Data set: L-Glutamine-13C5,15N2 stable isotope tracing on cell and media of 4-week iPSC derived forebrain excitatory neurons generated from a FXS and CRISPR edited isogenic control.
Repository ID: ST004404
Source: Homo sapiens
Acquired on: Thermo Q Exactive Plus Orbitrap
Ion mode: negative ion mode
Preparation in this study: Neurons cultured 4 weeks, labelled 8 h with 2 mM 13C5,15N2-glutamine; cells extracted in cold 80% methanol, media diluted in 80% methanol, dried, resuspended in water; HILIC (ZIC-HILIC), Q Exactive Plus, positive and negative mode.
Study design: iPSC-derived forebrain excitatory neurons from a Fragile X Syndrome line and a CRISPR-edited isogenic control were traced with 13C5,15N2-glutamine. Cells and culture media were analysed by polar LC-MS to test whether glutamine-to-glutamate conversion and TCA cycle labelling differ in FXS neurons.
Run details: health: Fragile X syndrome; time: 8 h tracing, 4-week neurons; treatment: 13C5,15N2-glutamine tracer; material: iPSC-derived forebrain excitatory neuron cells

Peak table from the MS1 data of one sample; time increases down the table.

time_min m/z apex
2.41 266.080 1.3e5
2.41 233.068 1.3e5
2.41 233.116 1.1e5
2.41 287.127 1.1e5
2.41 258.111 1.1e5
2.41 228.100 1.0e5
2.41 251.069 1.0e5
2.41 349.153 9.4e4
2.41 272.079 9.3e4
2.41 223.083 9.2e4
2.43 255.114 7.6e5
2.43 213.963 3.0e5
2.43 185.027 2.8e5
2.45 463.203 2.7e5
2.45 190.050 2.6e5
2.45 171.102 2.3e5
2.45 112.003 2.3e5
2.45 85.039 2.2e5
2.45 153.066 2.2e5
2.45 96.032 2.0e5
2.45 211.062 2.0e5
2.45 188.046 1.7e5
2.45 262.579 1.7e5
2.45 112.998 1.7e5
2.45 146.024 1.5e5
2.45 202.109 1.5e5
2.45 157.086 1.4e5
2.45 289.120 1.4e5
2.45 248.582 1.4e5
2.45 243.063 1.2e5
2.45 284.091 1.1e5
2.46 454.166 7.7e5
2.46 464.187 7.0e5
2.46 386.209 1.8e5
2.46 498.171 1.3e5
2.46 626.240 9.8e4
2.48 174.055 3.4e5
2.48 412.155 2.8e5
2.48 114.037 2.3e5
2.48 160.087 2.0e5
2.48 227.560 1.7e5
2.48 231.589 1.7e5
2.48 227.094 1.5e5
2.48 207.052 1.5e5
2.48 83.013 1.4e5
2.48 293.090 1.2e5
2.48 260.079 1.2e5
2.48 229.109 1.1e5
2.48 330.569 1.1e5
2.48 268.132 9.9e4
2.48 593.173 4.4e5
2.48 286.089 4.4e5
2.50 116.906 3.8e5
2.50 118.903 3.4e5
2.50 352.130 2.5e5
2.50 246.102 2.2e5
2.51 576.152 2.3e5
2.51 450.171 9.2e4
2.53 228.089 8.5e5
2.53 257.116 3.3e5
2.53 141.020 3.3e5
2.53 188.082 2.8e5
2.53 220.084 2.3e5
2.53 129.045 2.3e5
2.53 163.050 2.3e5
2.53 188.065 2.2e5
2.53 163.069 2.1e5
2.53 221.068 1.8e5
2.53 103.029 1.7e5
2.53 156.031 1.7e5
2.53 270.100 1.2e5
2.53 225.078 1.2e5
2.53 224.068 1.1e5
2.53 245.104 1.0e5
2.53 292.096 1.0e5
2.53 128.071 1.0e5
2.53 324.122 9.9e4
2.53 286.106 9.9e4
2.53 272.116 9.5e4
2.55 143.070 1.4e5
2.55 134.006 1.1e5
2.57 398.087 2.3e5
2.57 129.030 1.7e5
2.57 160.896 1.6e5
2.57 127.014 1.6e5
2.57 83.013 1.6e5
2.57 72.992 1.5e5
2.57 126.066 1.2e5
2.60 168.041 2.5e5
2.60 112.014 1.1e5
2.65 253.084 3.4e5
2.65 240.089 3.3e5
2.65 267.100 3.2e5
2.65 106.043 2.8e5
2.65 222.078 2.6e5
2.65 186.067 2.4e5
2.65 192.088 2.2e5
2.65 270.111 2.2e5
2.65 246.099 2.2e5
2.65 176.093 1.9e5
